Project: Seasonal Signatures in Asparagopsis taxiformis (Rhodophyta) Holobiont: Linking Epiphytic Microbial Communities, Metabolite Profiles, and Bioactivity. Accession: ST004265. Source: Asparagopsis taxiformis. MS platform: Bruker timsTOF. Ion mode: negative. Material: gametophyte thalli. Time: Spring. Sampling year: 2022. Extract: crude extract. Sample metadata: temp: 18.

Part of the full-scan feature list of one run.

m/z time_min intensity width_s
198.7991 0.49 3.2e4 7
415.0220 0.49 3.0e4 7
156.9282 0.49 2.9e4 9
417.0198 0.49 2.7e4 7
494.8830 0.49 2.4e4 7
103.0038 0.49 2.4e4 9
173.0095 0.49 2.3e4 9
227.9138 0.49 2.1e4 9
225.9157 0.49 2.1e4 9
538.8334 0.49 2.0e4 7
540.8315 0.49 1.9e4 7
200.7970 0.49 1.9e4 7
163.8966 0.49 1.8e4 9
286.8577 0.49 1.7e4 9
196.8011 0.49 1.7e4 7
138.0232 0.49 1.7e4 9
154.8493 0.49 1.6e4 7
166.0181 0.49 1.6e4 9
408.9499 0.49 1.6e4 7
110.9758 0.49 1.6e4 7
496.8805 0.49 1.5e4 7
450.9334 0.49 1.5e4 7
210.0079 0.49 1.4e4 7
222.8790 0.49 1.4e4 7
224.8784 0.49 1.3e4 7
452.9001 0.49 1.3e4 7
587.1205 0.49 1.3e4 5
373.0699 0.49 1.3e4 7
601.1292 0.49 1.3e4 7
406.9517 0.49 1.2e4 5
152.8516 0.49 1.1e4 9
351.0234 0.49 1.1e4 7
492.8853 0.49 1.1e4 7
477.0260 0.49 1.1e4 7
448.9362 0.49 1.0e4 7
479.0241 0.49 9.2e3 7
206.9104 0.49 8.6e3 5
589.1943 0.49 8.6e3 11
603.1266 0.49 8.4e3 7
284.9622 0.49 8.4e3 9
253.9474 0.49 8.1e3 9
176.8972 0.49 8.0e3 9
226.9967 0.49 8.0e3 7
216.8913 0.49 7.9e3 7
178.8940 0.49 7.8e3 9
271.9887 0.49 7.6e3 9
584.9052 0.49 7.5e3 9
536.8356 0.49 7.3e3 7
345.0066 0.49 7.3e3 9
181.9663 0.49 7.2e3 9
452.9304 0.49 7.2e3 7
255.9449 0.49 6.9e3 7
310.9021 0.49 6.9e3 9
122.9759 0.49 6.7e3 9
379.0913 0.49 6.7e3 11
120.9702 0.49 6.6e3 9
363.0028 0.49 6.5e3 7
172.0618 0.49 6.4e3 9
308.9034 0.49 6.1e3 9
145.0620 0.49 5.9e3 11
126.0027 0.49 5.9e3 11
148.9043 0.49 5.9e3 11
244.8716 0.49 5.9e3 9
205.9317 0.49 5.8e3 7
172.8432 0.52 8.7e5 7
146.9492 0.52 7.1e5 7
174.8411 0.52 4.2e5 7
170.8452 0.52 4.2e5 7
218.8313 0.52 2.8e5 7
216.8332 0.52 2.1e5 7
118.9542 0.52 1.8e5 7
220.8295 0.52 1.6e5 7
190.8989 0.52 1.6e5 7
214.8353 0.52 1.1e5 7
190.9756 0.52 8.9e4 7
128.8934 0.52 5.4e4 7
194.9261 0.52 5.3e4 7
262.8219 0.52 5.1e4 6
264.8201 0.52 4.8e4 6
118.9137 0.52 4.2e4 9
120.9117 0.52 4.1e4 9
266.8185 0.52 4.0e4 6
240.8735 0.52 3.5e4 7
196.9232 0.52 3.2e4 7
238.8839 0.52 2.9e4 7
192.9727 0.52 2.9e4 7
262.8376 0.52 2.2e4 9
130.9543 0.52 2.0e4 6
164.9017 0.52 2.0e4 6
162.9039 0.52 1.9e4 7
244.8294 0.52 1.8e4 7
130.0876 0.52 1.7e4 9
397.0997 0.52 1.6e4 7
355.0004 0.52 1.5e4 13
198.8837 0.52 1.5e4 11
242.8328 0.52 1.5e4 9
104.9751 0.52 1.4e4 9
228.8332 0.52 1.4e4 7
611.0933 0.52 1.3e4 7
242.8722 0.52 1.2e4 9
200.8799 0.52 1.2e4 9
260.8400 0.52 1.2e4 7
176.9598 0.52 1.2e4 9
310.8090 0.52 1.1e4 7
609.0954 0.52 1.1e4 7
304.8049 0.52 1.1e4 7
192.9912 0.52 1.0e4 6
346.7792 0.52 1.0e4 11
322.8160 0.52 9.2e3 7
286.9602 0.52 8.7e3 9
565.1476 0.52 8.5e3 9
344.7813 0.52 8.1e3 9
198.9216 0.52 7.9e3 9
158.9758 0.52 7.6e3 6
230.8315 0.52 7.3e3 7
300.8324 0.52 6.9e3 7
324.8138 0.52 6.1e3 7
203.9337 0.52 5.7e3 7
106.9723 0.52 5.6e3 7
267.0739 0.52 5.6e3 9
302.8315 0.52 5.6e3 7
126.9051 0.55 1.5e6 16
380.7144 0.55 1.4e5 27
381.0056 0.55 5.5e4 7
228.8135 0.55 4.9e4 9
230.8113 0.55 4.7e4 9
417.0872 0.55 3.7e4 11
176.9814 0.55 2.3e4 13
356.9882 0.55 2.0e4 11
354.9905 0.55 1.9e4 7
311.0404 0.55 1.8e4 9
311.0510 0.55 1.3e4 13
482.9140 0.55 1.2e4 7
499.0903 0.55 1.2e4 11
334.7258 0.55 1.1e4 9
184.8637 0.55 1.1e4 7
484.9119 0.55 1.1e4 7
420.7789 0.55 1.1e4 9
332.7279 0.55 1.0e4 9
196.8868 0.55 9.7e3 11
438.9910 0.55 9.6e3 11
418.7808 0.55 9.4e3 11
313.0372 0.55 9.2e3 9
529.1642 0.55 8.8e3 11
436.9926 0.55 7.2e3 11
208.9087 0.55 7.0e3 7
393.0427 0.55 6.8e3 11
354.8768 0.55 6.8e3 11
414.9463 0.55 6.2e3 7
152.9373 0.55 5.5e3 11
335.0843 0.58 8.8e4 11
283.0292 0.58 2.1e4 13
222.9287 0.58 1.9e4 11
356.9984 0.58 1.6e4 13
220.9308 0.58 1.6e4 9
206.9823 0.58 1.5e4 9
299.0990 0.58 1.3e4 15
477.0972 0.58 1.1e4 11
318.9325 0.58 1.0e4 12
356.8739 0.58 8.1e3 11
156.8884 0.58 7.3e3 23
192.9587 0.58 6.9e3 8
299.0065 0.58 6.4e3 9
321.0687 0.58 5.6e3 8
201.0257 0.61 4.0e5 14
343.0378 0.61 3.9e4 11
159.0152 0.61 2.6e4 11
187.0100 0.61 2.4e4 12
344.0391 0.61 1.6e4 11
301.0271 0.61 1.3e4 9
345.0360 0.61 1.2e4 11
143.0203 0.61 1.1e4 12
217.0034 0.65 1.2e5 19
157.0358 0.65 2.2e4 15
174.9927 0.65 1.9e4 16
359.0154 0.65 1.8e4 11
202.9877 0.65 8.8e3 10
317.0043 0.65 6.4e3 10
329.0222 0.65 5.9e3 9
202.8360 0.68 9.7e3 24
200.8380 0.70 2.1e4 23
198.8402 0.70 1.1e4 23
168.9466 0.75 3.5e5 17
392.6605 0.75 5.9e3 13
172.9408 0.78 4.0e4 19
390.6628 0.78 6.9e3 13
109.9332 0.78 6.8e3 19
214.8939 0.85 9.7e3 19
212.8962 0.85 7.7e3 18
436.6491 0.89 1.0e4 88
438.6496 0.91 6.5e4 88
440.6450 0.93 2.5e4 89
337.7402 1.27 1.2e4 83
160.9147 1.48 1.4e4 40
276.7995 1.52 1.2e5 108
158.9177 1.57 1.5e4 41
448.6497 1.65 1.2e4 63
563.5541 1.83 1.1e4 83
188.9056 1.91 1.2e4 117
531.6295 1.96 5.6e3 71
226.8305 2.43 2.6e4 119
146.9492 3.02 1.1e4 52
196.8731 3.62 6.4e3 34
192.8789 3.68 8.3e3 36
194.8759 3.70 1.2e4 33
238.8259 4.13 1.1e4 20
240.8234 4.16 7.2e3 21
284.7736 4.54 7.2e3 29
282.7758 4.56 7.4e3 30
304.9319 4.65 5.7e3 13
238.8850 4.78 7.9e3 48
242.1764 4.78 6.5e3 11
182.8251 4.80 6.0e3 114
112.9878 4.83 2.8e4 30
364.7490 4.83 5.5e3 30
430.8285 4.97 1.2e4 15
181.1348 5.05 1.5e5 9
158.8451 5.07 7.3e3 61
302.7893 5.09 1.9e4 9
304.7867 5.09 1.6e4 8
300.7911 5.09 9.0e3 8
326.7254 5.11 1.2e4 37
330.7208 5.13 7.2e3 39
160.8430 5.15 1.4e4 57
346.7382 5.18 1.7e4 10
328.7232 5.18 1.5e4 38
209.0851 5.18 5.5e3 8
350.7343 5.18 5.5e3 10
414.7232 5.20 2.7e5 8
412.7254 5.20 2.3e5 8
410.7275 5.20 6.9e4 8
250.7536 5.20 5.4e4 11
252.7516 5.20 4.9e4 11
418.7188 5.20 2.1e4 8
158.9492 5.20 1.9e4 8
248.7558 5.20 1.9e4 11
348.7364 5.20 1.8e4 10
254.7496 5.20 1.6e4 11
344.7402 5.20 6.8e3 10
254.8890 5.20 6.8e3 8
202.8984 5.20 6.5e3 9
160.9462 5.20 5.7e3 10
222.8707 5.20 5.6e3 11
204.8966 5.20 5.5e3 8
162.8410 5.23 7.1e3 50
454.6769 5.29 9.2e3 9
462.6689 5.29 8.2e3 9
458.6730 5.31 5.0e4 9
456.6750 5.31 3.3e4 9
394.7243 5.31 2.6e4 8
392.7265 5.31 1.5e4 8
396.7224 5.31 1.4e4 8
239.0778 5.35 2.3e4 30
448.6439 5.37 1.2e5 8
446.6459 5.37 7.0e4 8
452.6394 5.37 3.3e4 8
444.6480 5.37 1.8e4 8
368.7177 5.37 8.4e3 8
366.7199 5.37 7.2e3 8
418.1994 5.42 6.2e4 8
506.6593 5.44 2.5e4 7
504.6613 5.44 2.2e4 8
310.7705 5.44 8.9e3 9
502.6630 5.44 8.5e3 7
157.1233 5.44 8.3e3 8
127.0036 5.47 1.3e4 8
312.7679 5.47 9.2e3 8
508.6568 5.47 8.0e3 7
293.1760 5.49 9.1e4 7
236.1054 5.49 3.2e4 7
221.1546 5.49 2.0e4 8
315.1580 5.49 5.5e3 6
164.0715 5.51 5.4e3 8
309.1708 5.55 7.2e3 11
277.1811 5.57 2.4e4 8
333.2077 5.57 5.8e3 9
221.0855 5.64 5.6e3 11
492.5941 5.68 2.7e4 8
494.5920 5.68 2.5e4 8
490.5963 5.68 1.3e4 8
496.5903 5.68 1.1e4 8
240.8332 5.68 8.7e3 8
444.6402 5.71 6.5e3 8
540.5804 5.79 3.7e4 7
538.5826 5.79 2.5e4 7
536.5846 5.79 6.4e3 8
544.5773 5.79 5.9e3 8
228.9321 5.94 7.4e3 136
122.9676 5.94 5.7e3 108
116.9285 5.98 2.4e4 139
206.9501 5.98 6.7e3 115
188.9395 6.03 1.3e4 125
334.8967 6.05 6.1e3 128
374.7115 6.05 6.0e3 54
528.5532 6.10 1.1e5 7
526.5552 6.10 9.6e4 7
368.7182 6.10 5.0e4 7
524.5573 6.10 4.5e4 7
366.7202 6.10 3.8e4 7
532.5489 6.10 2.0e4 7
364.7226 6.10 1.2e4 7
522.5593 6.10 7.7e3 14
574.5408 6.10 7.2e3 6
227.1290 6.10 6.2e3 7
372.7139 6.10 5.8e3 13
277.1812 6.15 2.1e5 7
412.6678 6.18 7.6e4 7
410.6699 6.18 5.2e4 7
408.6723 6.18 1.4e4 7
416.6638 6.18 1.3e4 9
274.7941 6.21 3.3e4 7
276.7921 6.21 2.4e4 7
272.7964 6.21 1.5e4 7
572.5029 6.24 3.3e6 7
570.5049 6.24 2.5e6 7
318.7439 6.24 1.5e6 7
568.5069 6.24 9.7e5 7
576.4988 6.24 8.5e5 7
316.7459 6.24 5.1e5 7
322.7398 6.24 4.6e5 7
250.7538 6.24 2.1e5 7
252.7519 6.24 2.0e5 7
566.5091 6.24 1.5e5 7
240.8331 6.24 7.9e4 7
248.7559 6.24 7.7e4 7
254.7499 6.24 6.6e4 7
1167.9934 6.24 5.6e4 7
1165.9954 6.24 5.0e4 7
1169.9913 6.24 4.6e4 7
238.8352 6.24 4.2e4 7
242.8313 6.24 3.7e4 7
1163.9984 6.24 3.2e4 7
1171.9892 6.24 2.6e4 7
302.7488 6.24 1.1e4 9
1173.9875 6.24 1.1e4 5
304.7470 6.24 1.1e4 9
652.5072 6.24 8.3e3 9
676.4092 6.24 6.4e3 9
178.8443 6.24 6.3e3 7
674.4109 6.24 6.0e3 9
180.8422 6.24 5.5e3 9
620.4891 6.27 2.8e4 8
618.4912 6.30 2.6e4 8
616.4930 6.30 1.5e4 8
622.4870 6.30 1.2e4 8
235.1218 6.30 1.1e4 6
221.1548 6.30 1.1e4 8
614.4940 6.30 7.3e3 12
612.4955 6.30 6.5e3 18
456.6397 6.32 8.6e3 7
454.6419 6.32 6.4e3 7
458.6381 6.32 6.0e3 7
522.5514 6.34 9.1e3 6
223.0286 6.34 9.0e3 7
259.1919 6.36 1.2e4 46
228.9322 6.52 6.4e3 43
527.2539 6.55 1.3e4 7
138.9402 6.59 2.4e4 6
126.9224 6.59 2.2e4 6
446.7101 6.59 9.8e3 6
386.6886 6.59 9.0e3 6
432.6941 6.59 8.3e3 6
448.7084 6.59 7.5e3 6
444.7118 6.59 6.4e3 6
388.6869 6.59 6.2e3 6
140.9382 6.62 2.3e4 6
124.9245 6.62 2.2e4 6
384.6908 6.62 5.9e3 6
434.6924 6.62 5.7e3 6
445.1872 6.64 4.5e4 7
265.1088 6.64 9.0e3 7
544.9677 6.64 8.9e3 5
145.0509 6.64 5.8e3 8
297.1536 6.68 1.9e4 8
265.1484 6.70 5.3e4 7
214.8939 6.74 6.0e3 8
122.9677 6.74 5.7e3 42
188.9396 6.76 1.2e4 43
553.2699 6.78 1.4e4 7
269.2127 6.78 1.3e4 8
291.2001 6.78 6.8e3 12
263.1335 6.78 5.7e3 10
269.1333 6.84 3.2e4 7
206.9502 6.84 5.8e3 42
260.8828 6.86 8.2e3 6
270.1409 6.92 7.6e4 7
311.1689 6.92 7.0e4 10
271.1407 6.92 9.3e3 8
541.2875 6.92 8.6e3 8
286.8386 6.92 8.6e3 7
563.2695 6.92 8.3e3 8
319.2283 6.97 7.8e3 10
481.2575 6.99 2.3e4 6
309.1743 6.99 2.3e4 6
555.2852 7.02 3.8e5 8
287.2232 7.02 3.0e4 41
577.2679 7.02 3.0e4 6
199.1705 7.02 2.2e4 8
599.2490 7.02 1.3e4 8
283.1489 7.02 6.7e3 8
